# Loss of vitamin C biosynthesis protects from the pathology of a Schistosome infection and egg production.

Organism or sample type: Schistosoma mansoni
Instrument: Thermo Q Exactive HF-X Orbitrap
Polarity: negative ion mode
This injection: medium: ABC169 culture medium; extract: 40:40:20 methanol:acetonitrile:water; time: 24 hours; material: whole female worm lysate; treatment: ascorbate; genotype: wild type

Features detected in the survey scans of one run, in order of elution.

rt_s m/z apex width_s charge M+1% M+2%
137 153.900 5.9e5 14 - - -
137 160.869 4.8e5 8 - - -
137 243.197 1.6e5 17 - - -
138 184.904 2.1e5 33 - - -
138 239.970 1.6e5 19 - - -
138 120.923 1.5e5 26 - - -
139 114.960 1.8e6 14 - - -
139 116.929 1.4e6 7 - - -
139 255.241 3.8e5 14 - - -
139 135.048 3.2e5 11 - - -
139 160.911 3.1e5 15 - - -
139 236.105 3.1e5 30 - - -
139 254.148 3.0e5 23 - - -
139 341.196 2.6e5 47 - - -
139 846.623 2.5e5 32 - - -
139 141.924 2.1e5 41 - - -
139 794.570 2.0e5 27 - - -
139 158.989 1.7e5 10 - - -
139 294.179 1.5e5 16 - - -
139 147.980 9.8e4 10 - - -
140 339.327 1.7e5 15 - - -
140 164.072 1.2e5 7 - - -
141 199.134 4.7e5 39 - - -
141 72.993 3.8e5 20 - - -
141 183.913 2.6e5 35 - - -
141 297.148 1.5e5 5 - - -
141 417.211 1.4e5 10 - - -
141 838.561 1.4e5 8 - - -
143 398.200 3.4e5 16 - - -
143 210.158 2.4e5 16 - - -
143 447.134 1.9e5 15 - - -
143 400.343 1.5e5 10 - - -
143 283.354 1.5e5 15 - - -
143 77.830 1.4e5 47 - - -
144 116.911 8.8e5 20 - - -
144 255.157 5.6e5 23 - - -
144 325.166 2.0e5 20 - - -
144 177.096 1.9e5 19 - - -
144 300.493 1.7e5 9 - - -
144 310.174 1.7e5 32 - - -
